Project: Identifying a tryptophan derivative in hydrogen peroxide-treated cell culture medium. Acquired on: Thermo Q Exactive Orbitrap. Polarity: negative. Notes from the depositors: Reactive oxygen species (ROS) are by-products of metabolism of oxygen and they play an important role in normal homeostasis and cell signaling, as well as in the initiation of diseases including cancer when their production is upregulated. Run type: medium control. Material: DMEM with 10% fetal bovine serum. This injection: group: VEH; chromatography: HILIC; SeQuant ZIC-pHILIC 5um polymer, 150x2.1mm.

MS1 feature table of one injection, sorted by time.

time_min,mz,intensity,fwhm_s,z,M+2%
1.56,162.0493,2.1e4,23,-,-
1.58,120.0568,3.7e4,17,-,-
1.58,144.0193,2.4e4,15,-,-
1.60,113.0597,2.0e4,18,-,-
1.62,107.0157,7.4e4,11,-,-
1.62,258.9210,4.4e4,116,-,-
1.62,83.0375,4.2e4,37,-,-
1.62,265.1208,1.9e4,15,-,-
1.62,82.0534,1.9e4,25,-,-
1.67,108.0273,2.2e4,15,-,-
1.67,309.1222,2.2e4,39,-,-
1.67,283.1313,2.1e4,18,-,-
1.69,107.0149,1.1e5,44,-,-
1.72,85.9985,4.3e4,23,-,-
1.74,209.0575,2.1e4,31,-,-
1.74,162.0538,2.0e4,21,-,-
1.76,107.0551,1.5e5,19,-,-
1.76,109.0601,3.5e4,32,-,-
1.76,180.9573,2.5e4,83,-,-
1.79,93.0196,2.5e4,22,-,-
1.79,82.0481,2.5e4,44,-,-
1.79,166.0725,2.3e4,12,-,-
1.79,291.1114,2.3e4,31,-,-
1.79,293.1760,2.3e4,22,-,-
1.79,141.0295,2.2e4,30,-,-
1.79,268.1317,2.2e4,34,-,-
1.79,240.1083,2.1e4,10,-,-
1.79,211.0814,2.1e4,44,-,-
1.79,236.0786,2.1e4,24,-,-
1.79,150.0775,2.0e4,32,-,-
1.79,245.0791,1.9e4,22,-,-
1.81,83.0105,3.4e4,7,-,-
1.81,154.9415,2.5e4,95,-,-
1.81,185.0655,2.5e4,53,-,-
1.83,109.0605,3.2e4,8,-,-
1.83,97.0032,2.0e4,28,-,-
1.86,244.1032,2.0e4,50,-,-
1.88,107.0154,1.3e5,19,-,-
1.88,119.0352,9.5e4,49,-,-
1.88,85.0032,2.6e4,39,-,-
1.88,256.1204,2.6e4,16,-,-
1.88,91.0133,1.9e4,12,-,-
1.88,182.9306,1.8e4,8,-,-
1.90,204.9127,3.7e4,135,-,-
1.90,109.0189,3.5e4,19,-,-
1.90,189.0411,2.9e4,52,-,-
1.90,273.1108,2.8e4,13,-,-
1.90,165.0660,2.7e4,36,-,-
1.90,145.0193,2.6e4,13,-,-
1.90,134.0479,2.6e4,12,-,-
1.90,271.0949,2.5e4,8,-,-
1.90,68.0243,2.4e4,19,-,-
1.90,159.0497,2.3e4,10,-,-
1.90,227.0934,2.3e4,7,-,-
1.90,149.0475,2.2e4,11,-,-
1.90,263.1051,2.2e4,25,-,-
1.92,105.0585,5.1e4,32,-,-
1.92,135.9699,2.4e4,51,-,-
1.94,238.1091,2.6e4,16,-,-
1.94,96.9838,2.2e4,34,-,-
1.94,628.5233,2.0e4,12,-,-
2.03,298.9137,4.5e4,104,-,-
2.03,134.9720,3.0e4,82,-,-
2.03,137.0233,2.2e4,25,-,-
2.05,184.9673,3.7e4,22,-,-
2.05,358.8809,2.6e4,24,-,-
2.10,139.9745,2.8e4,92,-,-
2.10,283.1313,1.9e4,17,-,-
2.12,168.0493,3.7e4,153,-,-
2.12,232.9244,3.1e4,20,-,-
2.12,294.9037,2.7e4,17,-,-
2.12,244.9056,2.3e4,20,-,-
2.12,273.1108,2.1e4,16,-,-
2.12,174.9540,2.0e4,14,-,-
2.14,105.9807,3.7e4,11,-,-
2.14,173.9567,2.7e4,61,-,-
2.14,160.9485,2.4e4,86,-,-
2.14,222.9145,1.9e4,24,-,-
2.16,188.9386,9.7e4,138,-,-
2.16,106.0996,4.9e4,17,-,-
2.19,94.9631,2.4e4,18,-,-
2.21,154.9464,4.1e4,88,-,-
2.21,256.2363,2.6e4,28,-,-
2.21,154.0864,2.5e4,28,-,-
2.21,205.0919,2.3e4,78,-,-
2.21,192.0520,2.2e4,18,-,-
2.23,116.9585,4.2e4,88,-,-
2.23,336.8989,3.3e4,79,-,-
2.23,140.9646,3.1e4,88,-,-
2.23,276.9316,2.9e4,35,-,-
2.23,320.8958,2.6e4,66,-,-
2.23,82.0480,2.2e4,12,-,-
2.25,236.0940,3.2e4,8,-,-
2.25,290.1162,2.8e4,24,-,-
2.25,186.0666,2.7e4,21,-,-
2.25,235.1701,2.6e4,47,-,-
2.25,205.0837,2.5e4,59,-,-
2.25,265.1208,2.5e4,35,-,-
2.25,280.0953,2.3e4,17,-,-
2.25,156.0306,2.3e4,20,-,-
2.25,226.0579,2.3e4,8,-,-
2.25,186.0858,2.3e4,30,-,-
2.25,136.0142,2.2e4,25,-,-
2.25,105.0321,2.2e4,8,-,-
2.25,271.1313,2.0e4,8,-,-
2.25,905.0757,1.9e4,8,-,-
2.27,83.0376,3.9e4,68,-,-
2.27,112.0586,2.5e4,31,-,-
2.29,122.9665,8.4e4,133,-,-
2.29,163.0809,1.9e4,22,-,-
2.32,74.9927,6.9e4,48,-,-
2.32,156.9422,5.2e4,43,-,-
2.32,222.0629,2.7e4,46,-,-
2.38,170.9960,3.0e4,91,-,-
2.45,107.0148,1.2e5,26,-,-
2.45,239.0685,2.8e4,83,-,-
2.45,116.0342,2.7e4,30,-,-
2.45,175.0810,2.1e4,25,-,-
2.49,134.8638,2.6e4,9,-,-
2.53,393.7696,1.2e5,12,2,-
2.53,819.5218,7.2e4,10,1,-
2.53,465.3050,7.1e4,12,-,-
2.53,883.5371,6.7e4,19,1,-
2.53,760.5163,6.3e4,14,-,-
2.53,286.0471,5.3e4,45,-,-
2.53,865.5058,4.9e4,10,-,-
2.53,773.5367,4.6e4,11,-,-
2.53,256.0951,4.2e4,34,-,-
2.57,119.0352,1.1e5,63,-,-
2.57,747.5208,8.5e4,14,-,-
2.57,722.5159,8.1e4,24,1,-
2.57,106.0996,7.5e4,29,-,-
2.57,766.5431,6.7e4,22,1,-
2.57,857.5212,6.3e4,12,-,-
2.57,105.0585,5.4e4,13,-,-
2.57,254.1046,4.8e4,21,-,-
2.57,750.5467,4.2e4,9,-,-
2.57,293.1270,3.9e4,15,-,-
2.57,221.1039,2.9e4,17,-,-
2.59,313.0787,1.9e5,18,-,-
2.59,697.2934,1.4e5,14,1,-
2.59,748.5301,1.1e5,11,-,-
2.59,547.2841,8.3e4,13,-,-
2.59,401.2005,8.3e4,16,-,-
2.59,240.0589,6.2e4,23,-,-
2.59,367.2314,5.6e4,11,-,-
2.59,536.5056,4.6e4,7,-,-
2.59,473.2833,4.6e4,7,-,-
2.59,353.2126,4.6e4,9,-,-
2.59,279.1112,4.0e4,30,-,-
2.59,806.5942,3.8e4,39,-,-
2.59,203.1044,3.7e4,17,-,-
2.59,744.5574,3.2e4,12,-,-
2.59,305.1271,3.1e4,55,-,-
2.59,260.1151,2.9e4,13,-,-
2.59,716.5258,2.4e4,7,-,-
2.62,820.5751,1.7e5,28,1,29
2.62,792.5430,9.9e4,27,-,-
2.62,223.0280,9.8e4,32,-,-
2.62,325.0767,5.5e4,13,-,-
2.62,147.0747,3.9e4,21,-,-
2.62,149.0477,3.5e4,12,-,-
2.65,311.2957,6.4e4,13,-,-
2.65,842.5576,4.6e4,14,-,-
2.65,309.1743,4.6e4,7,-,-
2.65,848.6036,3.9e4,18,-,-
2.65,211.0813,3.5e4,15,-,-
2.68,327.2330,1.5e5,18,-,-
2.68,373.1694,1.3e5,16,-,-
2.68,107.0551,1.3e5,30,-,-
2.68,143.0354,1.2e5,31,-,-
2.68,387.1853,1.2e5,18,-,-
2.68,269.1158,8.8e4,24,-,-
2.68,240.1000,8.3e4,37,-,-
2.68,267.1000,8.0e4,27,-,-
2.68,213.0778,7.8e4,27,-,-
2.68,183.0107,7.2e4,16,-,-
2.68,253.1206,7.0e4,22,-,-
2.68,254.1159,6.6e4,16,-,-
2.68,199.0983,6.4e4,6,-,-
2.68,240.0888,6.4e4,32,-,-
2.68,170.0716,6.4e4,28,-,-
2.68,222.0781,6.3e4,27,-,-
2.68,250.0845,6.1e4,25,-,-
2.68,228.0999,5.7e4,26,-,-
2.68,105.9807,5.5e4,21,-,-
2.68,249.0893,5.2e4,32,-,-
2.68,284.1266,4.4e4,22,-,-
2.68,258.1108,4.3e4,34,-,-
2.68,259.1114,3.7e4,11,-,-
2.68,280.1316,3.4e4,26,-,-
2.71,336.3275,1.9e5,18,1,-
2.71,309.1532,1.6e5,17,-,-
2.71,323.1688,1.6e5,15,1,-
2.71,329.2487,1.1e5,16,-,-
2.71,337.1846,1.1e5,16,-,-
2.71,107.0156,1.0e5,36,-,-
2.71,137.0710,8.7e4,41,-,-
2.71,125.0710,8.6e4,32,-,-
2.71,818.5591,8.0e4,26,-,-
2.71,846.5902,7.1e4,24,1,-
2.71,359.1537,5.6e4,13,-,-
2.71,253.0843,5.5e4,37,-,-
2.71,255.1605,5.3e4,23,-,-
2.71,195.0670,5.0e4,26,-,-
2.71,119.0478,5.0e4,24,-,-
2.71,166.0977,3.9e4,41,-,-
2.71,804.5780,3.5e4,13,-,-
2.71,83.0104,3.3e4,17,-,-
2.75,283.1374,2.0e5,13,-,-
2.75,277.2173,1.8e5,16,-,-
2.75,295.1375,1.5e5,13,-,-
2.75,269.2487,1.2e5,20,-,-
2.75,388.1562,8.4e4,16,-,-
2.75,305.2488,8.1e4,20,-,-
2.75,285.2226,7.6e4,20,-,-
2.75,301.2536,7.1e4,19,-,-
2.75,319.1916,6.2e4,16,-,-
2.75,309.2800,5.2e4,22,-,-
2.75,793.5459,5.0e4,25,-,-
2.78,297.2434,1.9e5,14,-,-
2.78,241.2171,1.4e5,17,-,-
2.78,249.1529,9.1e4,9,-,-
2.78,125.8992,7.7e4,52,-,-
2.78,281.1217,7.0e4,11,-,-
2.78,315.2905,6.5e4,16,-,-
2.78,341.3061,6.2e4,16,-,-
2.78,267.2331,6.0e4,13,-,-
2.78,255.1573,6.0e4,9,-,-
2.78,291.1603,5.1e4,9,-,-
2.78,205.1592,4.6e4,23,-,-
2.78,319.2279,4.5e4,11,-,-
2.78,297.0473,4.0e4,13,-,-
2.80,239.1287,1.1e5,13,-,-
2.80,269.2123,1.1e5,14,-,-
2.80,213.1856,9.7e4,15,-,-
2.80,225.1857,8.7e4,12,-,-
2.80,301.2173,8.4e4,19,-,-
2.80,299.2592,7.9e4,17,-,-
2.80,209.1542,6.1e4,16,-,-
2.80,293.2124,5.9e4,14,-,-
2.80,355.1686,4.4e4,14,-,-
2.84,271.2281,1.2e5,15,-,-
2.84,295.1551,9.2e4,14,-,-
2.84,319.1552,7.7e4,12,-,-
2.84,307.1553,7.6e4,12,-,-
2.84,207.1385,6.3e4,21,-,-
2.84,311.2230,5.2e4,12,-,-
2.84,763.5630,3.8e4,23,-,-
2.84,195.1385,3.2e4,13,-,-
2.84,259.0949,2.7e4,24,-,-
2.86,265.1082,2.0e5,18,-,-
2.86,269.1396,1.1e5,15,-,-
2.86,241.0720,8.6e4,13,-,-
2.86,249.1495,8.1e4,19,-,-
2.86,385.1788,7.7e4,10,-,-
2.86,313.2386,6.5e4,18,-,-
2.86,270.2439,5.9e4,16,-,-
2.86,197.1541,5.8e4,12,-,-
2.89,185.1540,1.2e5,13,-,-
2.89,220.1465,1.0e5,13,-,-
2.89,241.1443,5.2e4,21,-,-
2.89,280.2647,5.0e4,22,-,-
2.89,321.1710,4.9e4,12,-,-
2.89,289.1448,3.1e4,11,-,-
2.89,215.1648,3.1e4,6,-,-
2.92,215.9701,1.6e5,13,-,-
2.92,286.0909,6.1e4,19,-,-
2.92,315.2544,5.5e4,13,-,-
2.92,217.9672,5.2e4,9,-,-
2.92,105.0585,5.0e4,26,-,-
2.92,285.2072,4.5e4,13,-,-
2.92,365.1396,4.5e4,15,-,-
2.92,183.1383,3.9e4,11,-,-
2.92,211.1335,3.8e4,17,-,-
2.92,325.1661,3.1e4,8,-,-
2.92,524.3005,2.7e4,12,-,-
2.94,187.1333,6.1e4,14,-,-
2.94,169.1226,5.5e4,14,-,-
2.94,213.1492,4.6e4,20,-,-
2.94,299.0265,3.4e4,9,-,-
2.94,291.1240,3.1e4,8,-,-
2.94,227.1650,2.5e4,8,-,-
2.94,146.0481,2.5e4,11,-,-
2.94,101.0346,2.2e4,31,-,-
2.96,253.1445,6.6e4,19,-,-
2.96,204.9460,3.2e4,9,-,-
2.96,83.0102,2.8e4,31,-,-
2.96,125.0539,2.7e4,41,-,-
3.00,195.9684,4.1e4,52,-,-
3.00,226.1809,3.3e4,23,-,-
3.00,148.0250,3.0e4,25,-,-
3.02,329.1907,1.7e5,12,1,-
3.02,298.1451,1.5e5,14,-,-
3.02,333.1979,1.1e5,12,-,-
3.02,121.0284,6.6e4,7,-,-
3.02,196.0245,6.4e4,10,-,-
3.02,311.1865,6.3e4,9,-,-
3.02,229.1442,3.6e4,12,-,-
3.02,287.2231,3.2e4,11,-,-
3.02,257.9675,2.8e4,7,-,-
3.02,135.0747,2.5e4,10,-,-
3.02,284.1266,2.4e4,24,-,-
3.02,464.3152,2.4e4,13,-,-
3.02,123.0566,2.3e4,7,-,-
3.05,556.3269,1.3e5,13,1,-
3.05,227.0711,1.2e5,11,-,-
3.05,584.3591,8.1e4,19,1,-
3.05,582.3434,5.3e4,16,-,-
3.05,155.1069,5.2e4,12,-,-
3.05,498.2904,4.9e4,11,-,-
3.05,230.9965,4.3e4,10,-,-
3.05,480.3104,4.3e4,14,-,-
3.05,199.1334,3.6e4,23,-,-
3.05,436.2838,3.3e4,14,-,-
3.05,478.2951,2.9e4,14,-,-
3.07,221.0816,1.7e5,10,1,-
3.07,227.1221,1.6e5,12,1,-
3.07,223.1812,1.4e5,14,-,-
3.07,166.0397,1.1e5,12,-,-
3.07,173.0244,9.7e4,9,-,-
3.07,173.1175,7.0e4,14,-,-
3.07,149.0086,6.9e4,10,-,-
3.07,94.9960,6.1e4,13,-,-
3.07,329.2336,3.7e4,16,-,-
3.07,177.0914,3.6e4,11,-,-
3.09,185.1111,5.6e4,14,-,-
3.09,91.0052,2.8e4,22,-,-
3.12,162.0300,2.2e4,22,-,-
3.14,353.2337,1.1e5,11,-,-
3.14,227.1285,3.7e4,18,-,-
3.14,141.1023,2.1e4,7,-,-
3.14,263.0927,2.1e4,5,-,-
3.14,270.0257,2.0e4,5,-,-
3.16,211.1447,1.9e5,12,1,-
3.16,99.0441,3.0e4,40,-,-
3.16,138.0187,2.9e4,14,-,-
3.16,403.0205,2.6e4,6,-,-
3.16,511.2542,2.4e4,9,-,-
3.18,198.0701,6.9e4,8,-,-
3.18,141.0911,5.1e4,13,-,-
3.18,321.1921,3.4e4,9,-,-
3.18,226.9943,3.0e4,12,-,-
3.23,103.0390,8.9e4,12,-,-
3.23,185.1176,5.7e4,33,-,-
3.23,275.1138,4.8e4,10,-,-
3.23,448.3079,4.7e4,12,-,-
3.23,170.9846,3.4e4,10,-,-
3.23,156.0591,3.0e4,8,-,-
3.23,105.9806,3.0e4,8,-,-
3.23,96.0192,2.8e4,29,-,-
3.23,179.0342,2.5e4,15,-,-
3.23,112.0586,2.1e4,5,-,-
3.23,341.2812,2.1e4,8,-,-
3.25,179.0705,3.5e4,9,-,-
3.25,237.1130,2.8e4,12,-,-
3.27,159.1018,5.4e4,20,-,-
3.27,225.0073,4.7e4,8,-,-
3.27,195.0292,3.1e4,5,-,-
3.27,277.1558,2.7e4,8,-,-
3.27,959.5275,2.4e4,9,-,-
3.31,228.1602,7.1e4,7,-,-
3.31,243.1712,5.8e4,9,-,-
3.31,201.1126,4.7e4,22,-,-
3.31,150.0493,2.3e4,31,-,-
3.34,227.0711,1.5e5,14,1,-
3.34,145.0860,1.5e5,7,-,-
3.34,182.0927,5.3e4,9,-,-
3.34,241.9959,4.6e4,6,-,-
3.34,213.1128,3.0e4,18,-,-
3.34,229.1079,2.6e4,9,-,-
3.34,135.0383,2.5e4,18,-,-
3.34,186.0415,2.3e4,13,-,-
3.34,153.0773,2.0e4,16,-,-
3.34,87.0189,1.9e4,12,-,-
3.34,206.1042,1.9e4,13,-,-
3.36,171.1018,1.4e5,18,-,-
3.36,237.1242,1.2e5,17,-,-
3.36,281.1606,9.3e4,6,-,-
3.36,263.1501,5.5e4,6,-,-
3.36,154.0864,5.3e4,8,-,-
3.36,231.1234,5.3e4,7,-,-
3.36,175.0968,5.3e4,8,-,-
3.36,279.0334,5.1e4,15,-,-
3.36,196.0245,5.0e4,7,-,-
3.36,227.0927,2.9e4,20,-,-
3.36,241.1079,2.8e4,7,-,-
3.36,243.1235,2.6e4,13,-,-
3.36,197.0602,2.3e4,9,-,-
3.36,245.1393,2.2e4,13,-,-
3.36,196.9837,1.9e4,7,-,-
3.39,182.0452,1.5e5,8,-,-
3.39,155.0704,1.1e5,16,-,-
3.39,202.1079,1.0e5,9,-,-
3.39,157.0861,9.9e4,13,-,-
3.39,174.0587,9.5e4,7,-,-
3.39,163.0756,7.0e4,7,-,-
3.39,236.0928,6.8e4,10,-,-
3.39,199.0968,6.8e4,8,-,-
3.39,183.1020,6.5e4,10,-,-
